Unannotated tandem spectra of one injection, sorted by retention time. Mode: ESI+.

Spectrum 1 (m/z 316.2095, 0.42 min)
260.1931/11.7 | 256.1650/7.2 | 216.1320/17.3 | 198.1285/4.8 | 161.1289/16.5 | 157.0961/7.4 | 144.1012/22.7 | 130.1058/8.6 | 130.0854/7.4 | 129.1020/100.0 | 127.0857/5.4 | 110.0713/7.1 | 84.0816/24.1 | 72.0818/10.9

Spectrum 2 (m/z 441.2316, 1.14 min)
327.1730/4.7 | 326.1687/26.0 | 245.1104/4.6 | 229.1151/5.3 | 228.1021/6.2 | 227.1011/63.6 | 209.0907/4.0 | 201.1210/5.7 | 198.1293/5.6 | 197.1268/47.8 | 170.1349/11.3 | 169.1323/100.0 | 116.0696/21.8 | 70.0665/7.7

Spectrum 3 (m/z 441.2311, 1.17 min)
441.2325/4.3 | 326.1691/23.8 | 229.1150/7.0 | 228.1042/6.5 | 227.1006/58.0 | 201.1233/4.9 | 198.1297/6.5 | 197.1270/41.5 | 181.0957/4.0 | 170.1349/9.4 | 169.1321/100.0 | 116.0694/22.4 | 70.0653/9.2

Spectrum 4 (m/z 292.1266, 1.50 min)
205.0948/5.3 | 189.0731/8.0 | 188.0689/100.0 | 170.0582/7.9 | 159.0906/19.2 | 147.0619/4.4 | 146.0584/53.6 | 144.0797/11.9 | 136.0739/5.2 | 132.0783/7.0 | 130.0639/8.1 | 118.0632/9.3

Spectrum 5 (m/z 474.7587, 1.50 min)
474.7618/4.9 | 396.7157/4.8 | 315.1970/4.8 | 256.1651/4.7 | 240.1310/5.7 | 216.1313/20.8 | 173.0924/4.4 | 157.0944/9.9 | 150.0564/14.8 | 130.1044/8.4 | 129.1014/100.0 | 84.0798/5.6

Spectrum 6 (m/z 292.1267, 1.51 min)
205.0946/5.2 | 189.0719/8.1 | 188.0684/100.0 | 170.0578/12.0 | 159.0899/19.3 | 147.0613/4.2 | 146.0581/60.5 | 144.0790/18.9 | 136.0747/12.0 | 132.0780/10.8 | 130.0641/8.5 | 118.0641/9.5

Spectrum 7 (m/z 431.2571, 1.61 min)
431.2572/100.0 | 415.2353/9.1 | 414.2293/32.3 | 258.1528/9.6 | 257.1461/12.8 | 242.1274/6.4 | 241.1267/55.5 | 226.1174/7.4 | 199.1049/9.8 | 197.1262/7.6 | 157.1056/9.7 | 146.1150/11.9 | 140.0806/10.7 | 112.0859/19.4

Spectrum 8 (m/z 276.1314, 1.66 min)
205.0939/5.4 | 189.0714/10.1 | 188.0685/100.0 | 170.0579/7.4 | 159.0899/14.8 | 147.0623/5.3 | 146.0583/57.7 | 144.0788/15.1 | 132.0793/7.2 | 130.0637/5.9 | 118.0633/8.2

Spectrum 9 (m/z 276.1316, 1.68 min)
205.0952/4.0 | 189.0717/8.7 | 188.0685/100.0 | 170.0578/8.2 | 159.0900/15.8 | 147.0615/5.5 | 146.0583/66.2 | 144.0787/16.2 | 132.0792/8.7 | 130.0640/5.4 | 118.0637/9.2

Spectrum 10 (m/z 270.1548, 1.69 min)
226.1158/9.0 | 209.0917/5.7 | 184.1060/6.4 | 157.0594/7.1 | 147.1099/13.0 | 130.1044/5.1 | 130.0842/17.9 | 129.1007/54.1 | 121.0811/9.0 | 120.0792/100.0 | 115.0481/5.1 | 103.0530/27.6 | 86.0948/5.6 | 84.0800/27.6

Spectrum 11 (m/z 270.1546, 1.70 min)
226.1161/6.3 | 218.1470/7.6 | 209.0912/8.0 | 184.1055/4.3 | 157.0593/6.2 | 147.1102/16.5 | 130.0840/13.5 | 129.1000/49.2 | 121.0815/8.0 | 120.0789/100.0 | 115.0493/4.3 | 103.0528/33.3 | 86.0954/6.7 | 84.0806/31.6

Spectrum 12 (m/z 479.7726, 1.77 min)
400.2250/61.6 | 383.2002/87.7 | 299.2035/33.5 | 286.1468/20.8 | 281.1935/23.6 | 271.2072/17.5 | 261.1208/21.3 | 233.1255/33.7 | 226.1167/36.5 | 183.1459/22.0 | 175.1165/43.5 | 155.1162/26.3 | 129.1008/100.0 | 84.0796/43.2

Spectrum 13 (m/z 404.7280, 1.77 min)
331.2292/5.5 | 313.1483/6.3 | 244.1254/9.9 | 226.1156/13.6 | 218.1475/9.2 | 209.0905/5.6 | 207.1094/4.5 | 147.1099/7.3 | 130.0851/6.5 | 129.1008/55.6 | 121.0826/11.3 | 120.0794/100.0 | 103.0522/7.7 | 84.0802/9.7

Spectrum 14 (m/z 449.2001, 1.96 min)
316.1270/12.5 | 247.1076/28.7 | 205.0984/11.9 | 203.0999/42.3 | 199.1076/11.5 | 186.0906/9.5 | 185.0897/100.0 | 176.1095/9.1 | 175.1055/63.3 | 157.0947/27.5 | 141.0650/18.3 | 130.0843/44.4 | 116.0694/53.5 | 104.0515/39.3

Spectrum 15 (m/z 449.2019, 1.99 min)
316.1310/11.9 | 247.1077/33.6 | 205.0984/14.5 | 204.1030/8.6 | 203.1012/61.5 | 199.1049/9.7 | 186.0911/9.0 | 185.0895/100.0 | 175.1053/52.6 | 157.0958/23.3 | 141.0621/24.1 | 130.0838/49.8 | 116.0685/60.5 | 104.0521/47.1

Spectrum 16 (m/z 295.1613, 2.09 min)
137.0768/6.7 | 136.0734/100.0 | 119.0473/17.7 | 91.0531/12.2

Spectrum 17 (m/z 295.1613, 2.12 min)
137.0767/6.6 | 136.0735/100.0 | 119.0472/17.5 | 91.0533/11.2

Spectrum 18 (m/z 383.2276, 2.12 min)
267.1797/9.1 | 267.0898/7.9 | 240.1334/16.1 | 209.0866/14.8 | 201.1192/13.8 | 148.0576/8.3 | 147.0748/13.7 | 139.0834/9.0 | 130.1044/8.3 | 130.0458/26.6 | 129.1000/100.0 | 120.0791/31.9 | 86.0951/21.2 | 84.0797/37.5

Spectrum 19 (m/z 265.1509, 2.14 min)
166.0833/14.1 | 121.0820/8.1 | 120.0790/100.0 | 103.0522/8.4 | 72.0805/30.9

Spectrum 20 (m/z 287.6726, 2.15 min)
240.1302/10.3 | 209.0888/16.4 | 205.1308/13.5 | 186.1231/11.6 | 184.1047/12.5 | 139.0855/14.6 | 130.0479/17.2 | 129.1002/100.0 | 121.0807/8.7 | 120.0789/83.0 | 103.0529/13.7 | 86.0955/27.3 | 84.0798/54.6 | 84.0433/17.8

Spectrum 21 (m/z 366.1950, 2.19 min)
357.2082/8.6 | 339.1975/18.9 | 321.1875/17.7 | 240.1308/48.6 | 222.1197/12.1 | 210.1569/11.6 | 197.1257/8.3 | 195.1098/9.1 | 132.0994/16.7 | 129.0999/100.0 | 102.0533/15.3 | 86.0953/15.8 | 84.0798/20.1 | 84.0434/19.5

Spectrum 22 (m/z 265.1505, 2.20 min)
166.0838/4.2 | 121.0828/7.5 | 120.0785/100.0 | 116.0682/21.9 | 103.0527/14.5 | 93.0707/4.4 | 72.0801/5.1

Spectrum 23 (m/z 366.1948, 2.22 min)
339.1969/17.7 | 321.1869/15.3 | 256.1606/7.7 | 240.1302/48.1 | 222.1205/11.6 | 210.1567/11.7 | 195.1096/10.3 | 132.0992/14.4 | 130.1029/8.0 | 129.0999/100.0 | 102.0532/17.0 | 86.0952/18.7 | 84.0798/22.3 | 84.0433/21.7

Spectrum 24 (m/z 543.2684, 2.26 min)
374.1673/19.5 | 373.1654/100.0 | 356.1406/24.0 | 277.1205/4.2 | 276.1151/32.8 | 259.0892/34.6 | 258.1039/36.9 | 241.0769/9.2 | 227.1177/6.0 | 226.1149/56.4 | 198.1204/23.5 | 143.1154/12.9 | 115.0840/11.5 | 70.0651/5.3

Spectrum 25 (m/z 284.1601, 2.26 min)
235.1138/10.5 | 226.1134/13.8 | 221.1353/9.7 | 209.0879/9.5 | 181.0581/12.7 | 176.1157/43.3 | 166.0567/14.3 | 143.1137/12.0 | 129.0994/61.8 | 116.0679/27.4 | 110.0692/100.0 | 86.0961/25.2 | 84.0786/14.1 | 84.0424/20.7

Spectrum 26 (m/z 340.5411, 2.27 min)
267.1761/8.3 | 240.1306/13.4 | 226.1156/10.2 | 224.1718/6.7 | 222.1548/8.3 | 209.0878/20.9 | 205.1287/10.4 | 184.1057/12.7 | 139.0840/9.2 | 130.1029/7.4 | 129.0999/100.0 | 120.0780/46.6 | 86.0953/27.6 | 84.0796/61.0

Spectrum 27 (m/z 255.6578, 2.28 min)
250.1495/11.0 | 222.1557/7.9 | 209.0864/8.6 | 205.1297/14.5 | 156.1109/10.7 | 152.1416/7.8 | 139.0848/20.9 | 129.0994/95.0 | 120.0786/71.8 | 112.0744/7.3 | 111.0893/10.3 | 103.0515/9.8 | 86.0950/20.1 | 84.0797/100.0

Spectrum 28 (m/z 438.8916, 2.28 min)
346.1332/7.8 | 267.1797/7.3 | 240.1304/18.0 | 226.1153/14.7 | 216.0943/9.5 | 213.1190/8.1 | 209.0888/28.2 | 199.0676/26.8 | 198.0840/12.9 | 184.1043/17.6 | 129.0998/100.0 | 120.0779/34.0 | 86.0951/36.8 | 84.0794/34.7

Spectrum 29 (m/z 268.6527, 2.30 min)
240.1303/6.1 | 130.1029/4.4 | 129.0996/100.0 | 120.0777/17.4 | 86.0951/26.0 | 84.0798/61.9 | 84.0445/5.4

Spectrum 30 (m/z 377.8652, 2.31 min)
373.1649/24.3 | 356.1429/22.8 | 321.1502/20.9 | 240.1287/26.8 | 203.0990/19.9 | 167.0795/19.9 | 140.0674/27.6 | 139.0855/22.9 | 136.0726/27.0 | 129.0997/100.0 | 102.0537/28.6 | 86.0952/38.7 | 84.0794/49.2 | 84.0430/32.8

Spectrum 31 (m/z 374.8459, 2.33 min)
373.1661/52.8 | 356.1398/31.2 | 321.1495/47.3 | 240.1288/38.9 | 217.0772/38.1 | 213.1196/23.2 | 189.0833/47.8 | 175.1156/37.2 | 136.0730/24.3 | 129.0995/75.1 | 126.0525/22.0 | 115.0846/25.0 | 84.0793/100.0 | 70.0644/50.4

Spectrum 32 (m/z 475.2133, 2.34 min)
475.2125/8.2 | 326.1645/16.0 | 249.1216/11.0 | 229.1127/7.7 | 228.1008/13.6 | 227.0980/100.0 | 201.1188/23.2 | 200.1067/11.5 | 199.1036/94.1 | 183.1089/8.7 | 150.0544/18.5 | 70.0647/11.1

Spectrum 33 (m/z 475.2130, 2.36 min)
475.2123/7.5 | 326.1648/13.5 | 249.1214/10.0 | 229.1122/5.9 | 228.1008/13.0 | 227.0981/96.2 | 201.1192/27.3 | 200.1069/11.5 | 199.1037/100.0 | 183.1092/9.6 | 150.0552/20.2 | 70.0646/15.7

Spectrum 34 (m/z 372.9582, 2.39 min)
289.1552/20.8 | 272.1293/8.7 | 240.1310/8.7 | 231.0937/10.9 | 230.1462/7.9 | 224.1698/7.6 | 203.0988/11.9 | 195.0726/7.9 | 175.1154/7.3 | 140.0678/9.3 | 129.0992/100.0 | 102.0525/20.4 | 84.0795/73.5 | 84.0429/13.0

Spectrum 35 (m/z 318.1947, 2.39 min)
160.1119/6.7 | 159.1093/100.0 | 114.0888/14.6 | 102.0897/4.7 | 72.0804/10.3

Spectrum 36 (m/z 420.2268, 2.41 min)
292.1238/11.5 | 240.1294/24.4 | 207.1089/10.0 | 169.0931/25.8 | 147.0729/19.5 | 141.1000/13.7 | 137.0761/11.0 | 136.0724/100.0 | 130.0464/37.2 | 129.0991/91.4 | 119.0462/11.8 | 86.0946/10.2 | 84.0791/18.7 | 84.0431/15.2

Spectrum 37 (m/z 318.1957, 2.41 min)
160.1126/6.7 | 159.1092/100.0 | 120.0784/5.0 | 114.0884/16.7 | 86.0951/5.0 | 72.0800/10.0

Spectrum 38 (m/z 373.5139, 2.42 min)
273.1305/15.5 | 232.1201/12.7 | 231.1195/87.4 | 173.1241/82.4 | 147.0733/21.2 | 136.0724/100.0 | 130.0473/45.0 | 129.0993/78.9 | 128.1037/16.5 | 119.0467/16.1 | 110.0682/70.4 | 86.0953/31.9 | 84.0791/32.4 | 84.0434/20.2

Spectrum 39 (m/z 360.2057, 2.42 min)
211.1041/4.3 | 202.1236/8.9 | 201.1185/100.0 | 184.1138/5.5 | 183.1091/80.7 | 156.0984/28.3 | 155.1126/6.4 | 138.0861/21.6 | 132.0993/14.2 | 129.0995/4.1 | 102.0525/28.6 | 86.0941/11.1 | 84.0430/15.4 | 72.0796/15.0

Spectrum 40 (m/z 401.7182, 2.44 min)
299.2008/58.5 | 281.1917/37.5 | 261.1172/19.2 | 244.1236/100.0 | 233.1227/42.4 | 227.0970/32.4 | 181.1295/41.5 | 155.1144/20.7 | 147.0724/74.1 | 136.0724/69.8 | 130.0465/40.6 | 129.0993/56.4 | 84.0793/45.7 | 70.0643/27.7

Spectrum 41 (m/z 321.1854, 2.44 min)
263.1328/23.4 | 251.1445/13.8 | 235.1144/8.2 | 234.1189/13.5 | 233.1348/8.2 | 223.1500/14.3 | 197.1597/7.3 | 178.1291/13.1 | 176.1148/7.2 | 166.0571/27.9 | 120.0776/15.6 | 110.0689/100.0 | 84.0795/33.9 | 70.0641/13.3

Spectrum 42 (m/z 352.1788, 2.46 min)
239.0968/25.0 | 193.0922/28.0 | 183.0799/5.5 | 182.0768/80.0 | 171.1082/6.0 | 166.0536/4.5 | 165.0505/53.9 | 147.0403/7.0 | 143.1144/8.3 | 137.0749/9.2 | 136.0721/100.0 | 123.0410/12.0 | 119.0463/6.7 | 86.0948/46.0

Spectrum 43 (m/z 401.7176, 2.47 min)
299.2003/58.1 | 281.1902/37.3 | 244.1231/100.0 | 233.1227/47.6 | 227.0965/34.3 | 183.1434/23.3 | 181.1293/44.3 | 155.1138/24.3 | 147.0727/94.0 | 136.0724/82.6 | 130.0465/54.5 | 129.0986/72.6 | 84.0797/56.2 | 70.0643/43.5

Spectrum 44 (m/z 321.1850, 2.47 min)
263.1327/16.8 | 251.1436/12.1 | 235.1156/6.6 | 234.1185/12.0 | 223.1505/11.3 | 197.1596/5.3 | 178.1295/15.7 | 166.0574/23.9 | 129.0978/8.6 | 120.0777/13.4 | 110.0685/100.0 | 95.0581/5.1 | 84.0794/37.1 | 70.0648/11.0

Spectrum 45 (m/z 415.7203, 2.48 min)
401.2241/20.2 | 400.2212/100.0 | 383.1951/39.9 | 366.1692/11.6 | 286.1440/21.7 | 269.1189/12.4 | 268.1339/12.1 | 233.1228/52.9 | 226.1129/28.1 | 175.1146/42.1 | 143.1141/46.1 | 136.0722/36.7 | 129.0993/15.6 | 70.0644/21.8

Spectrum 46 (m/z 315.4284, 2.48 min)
258.1747/16.1 | 256.1582/5.1 | 240.1259/5.0 | 216.1292/13.2 | 161.1243/19.5 | 155.1163/5.4 | 144.0983/22.9 | 130.1032/6.0 | 129.0990/100.0 | 110.0691/4.9 | 104.0496/5.1 | 84.0788/32.7 | 72.0793/6.0 | 70.0638/9.2

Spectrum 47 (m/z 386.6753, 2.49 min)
379.1992/27.2 | 244.1340/58.6 | 228.1100/10.9 | 227.1077/100.0 | 209.0976/12.6 | 185.0907/10.0 | 182.0766/8.8 | 165.0503/18.6 | 157.0929/8.1 | 137.0751/7.5 | 136.0719/74.3 | 123.0406/9.5 | 119.0457/8.7 | 70.0642/8.6

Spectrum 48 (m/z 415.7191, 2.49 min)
401.2226/30.5 | 400.2195/100.0 | 383.1945/42.5 | 286.1438/26.4 | 269.1158/16.7 | 233.1229/51.9 | 226.1126/30.5 | 175.1138/46.7 | 165.0504/16.7 | 143.1129/52.2 | 136.0716/74.0 | 129.0984/74.3 | 115.0827/17.6 | 70.0640/18.8

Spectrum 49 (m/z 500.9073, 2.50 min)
488.2349/43.9 | 411.7154/17.6 | 391.1818/15.5 | 376.1812/25.2 | 361.1889/38.5 | 321.1471/24.7 | 251.1434/43.1 | 240.1277/23.9 | 239.1438/17.5 | 223.1487/100.0 | 217.0761/17.9 | 178.1284/31.6 | 129.0982/29.5 | 110.0684/90.8

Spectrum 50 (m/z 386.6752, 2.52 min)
379.1993/25.9 | 245.1364/7.3 | 244.1339/56.9 | 228.1106/12.0 | 227.1079/100.0 | 209.0972/13.1 | 185.0901/11.4 | 165.0503/17.9 | 157.0932/9.0 | 137.0747/7.7 | 136.0718/76.6 | 123.0407/10.0 | 119.0458/9.8 | 70.0643/10.8

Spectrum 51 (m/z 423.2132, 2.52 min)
293.1069/51.5 | 292.1216/97.9 | 247.1011/52.1 | 242.1434/23.0 | 225.1173/21.6 | 208.0913/38.9 | 182.0763/60.5 | 165.0499/22.3 | 152.1028/14.4 | 136.0717/51.7 | 131.1142/100.0 | 101.0684/11.3 | 86.0946/77.1 | 84.0425/10.4

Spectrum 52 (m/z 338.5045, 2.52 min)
313.1791/6.4 | 266.1543/11.7 | 248.1438/7.5 | 244.1584/39.1 | 217.1279/14.2 | 155.0885/8.0 | 147.1087/28.6 | 130.0820/17.2 | 129.0984/24.4 | 120.0768/21.5 | 111.0704/7.3 | 110.0683/100.0 | 84.0793/14.4 | 70.0642/18.7

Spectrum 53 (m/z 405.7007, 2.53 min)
286.1681/60.2 | 244.1227/39.9 | 243.1267/46.2 | 233.1433/98.7 | 215.1322/35.8 | 197.1238/37.0 | 187.1393/34.4 | 173.0869/45.5 | 171.1081/75.2 | 145.0923/38.0 | 143.1137/85.2 | 136.0715/100.0 | 132.0979/48.1 | 129.0989/23.7

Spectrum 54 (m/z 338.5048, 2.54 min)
266.1543/9.8 | 248.1443/7.3 | 244.1591/32.5 | 226.1497/6.7 | 217.1268/10.1 | 155.0885/6.5 | 147.1083/18.8 | 139.1198/6.5 | 130.0825/15.6 | 129.0984/23.4 | 120.0777/14.0 | 110.0683/100.0 | 84.0790/16.4 | 70.0646/16.1

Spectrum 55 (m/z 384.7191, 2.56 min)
271.1793/16.7 | 246.1563/22.6 | 244.1339/19.0 | 232.1223/15.7 | 231.1176/100.0 | 227.1063/32.5 | 183.1450/19.3 | 173.1238/57.8 | 136.0716/38.4 | 129.0984/25.7 | 110.0686/84.1 | 86.0943/30.6 | 84.0795/15.7 | 70.0640/23.2

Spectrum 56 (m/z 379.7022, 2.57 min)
288.1957/67.7 | 271.1701/20.8 | 216.0926/16.8 | 200.1337/26.7 | 199.0654/16.2 | 183.1077/17.6 | 181.0554/15.5 | 175.1143/100.0 | 158.0882/19.0 | 157.0563/25.6 | 136.0352/15.3 | 116.0676/14.5 | 102.0526/18.4 | 86.0944/33.4

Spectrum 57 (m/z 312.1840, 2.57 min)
230.1457/9.1 | 173.1232/21.5 | 165.0511/32.8 | 151.0820/9.9 | 147.0396/13.4 | 137.0750/12.6 | 136.0718/90.4 | 129.0985/100.0 | 123.0402/19.4 | 119.0458/21.9 | 91.0524/13.1 | 86.0941/34.5 | 84.0791/43.7 | 84.0422/10.3

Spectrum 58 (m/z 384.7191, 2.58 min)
365.2208/20.0 | 271.1810/17.8 | 254.1525/18.2 | 251.1483/21.2 | 246.1577/23.7 | 238.1601/19.3 | 237.1288/16.7 | 231.1177/100.0 | 183.1442/28.8 | 155.0871/15.9 | 129.0984/25.7 | 110.0684/90.6 | 84.0426/21.2 | 70.0637/31.8

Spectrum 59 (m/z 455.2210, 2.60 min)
391.1822/51.7 | 373.1634/34.9 | 321.1469/48.6 | 240.1271/54.7 | 239.1420/38.5 | 217.0755/31.9 | 189.0813/26.5 | 175.1136/21.0 | 157.0926/22.7 | 131.1140/22.0 | 129.0980/100.0 | 86.0947/45.9 | 84.0791/33.7 | 70.0638/25.6

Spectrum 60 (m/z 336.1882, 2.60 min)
244.1580/35.2 | 231.1174/76.6 | 170.0546/80.5 | 159.0865/63.5 | 132.0763/62.9 | 130.0611/24.1 | 130.0469/19.7 | 129.0984/40.0 | 120.0770/20.7 | 110.0679/100.0 | 86.0945/21.5 | 84.0786/24.5 | 84.0420/31.2 | 70.0640/30.3

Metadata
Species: Mus musculus
Mass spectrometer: impact
Study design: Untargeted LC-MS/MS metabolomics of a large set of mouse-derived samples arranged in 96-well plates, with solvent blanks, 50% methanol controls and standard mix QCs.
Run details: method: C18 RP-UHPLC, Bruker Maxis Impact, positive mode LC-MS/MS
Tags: GNPS, Metabolomics, mus musculus
